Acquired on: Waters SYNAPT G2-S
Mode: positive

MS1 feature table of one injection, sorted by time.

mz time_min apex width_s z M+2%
464.2739 16.24 1.8e3 17 - -
538.2777 16.32 5.5e3 101 1 -
258.8846 16.32 2.2e3 24 - -
220.9336 16.32 2.0e3 105 - -
551.1974 16.32 2.0e3 25 - -
240.8839 16.32 1.7e3 41 - -
496.3376 16.32 1.6e3 20 - -
570.2131 16.32 1.4e3 20 - -
136.0619 16.32 1.4e3 25 - -
285.8809 16.32 1.3e3 61 - -
355.2631 16.32 1.2e3 17 - -
518.3200 16.38 2.4e3 37 - -
280.0957 16.38 2.2e3 45 - -
279.8641 16.38 2.0e3 61 - -
555.2463 16.38 8.8e2 24 - -
151.9228 16.38 7.2e2 24 - -
234.8620 16.38 6.3e2 80 - -
395.2545 16.38 5.2e2 24 - -
569.2066 16.46 8.1e2 32 - -
397.7945 16.46 8.0e2 53 - -
496.2692 16.46 6.8e2 40 - -
348.0693 16.51 1.9e3 37 - -
295.8353 16.51 1.5e3 45 - -
402.8067 16.51 1.4e3 89 - -
561.2630 16.51 1.3e3 93 - -
334.8212 16.51 1.1e3 56 - -
317.8176 16.51 9.7e2 60 - -
412.7604 16.51 9.5e2 37 - -
337.8614 16.51 9.2e2 36 - -
414.2678 16.51 8.8e2 52 - -
275.8893 16.51 8.5e2 60 - -
453.7854 16.51 7.8e2 35 - -
437.8221 16.51 5.9e2 96 - -
481.2724 16.51 5.8e2 43 - -
386.8029 16.51 5.8e2 56 - -
292.8972 16.51 5.3e2 33 - -
173.8691 16.51 4.9e2 56 - -
363.8135 16.51 4.6e2 20 - -
586.3072 16.51 4.3e2 28 - -
398.8298 16.51 3.6e2 23 - -
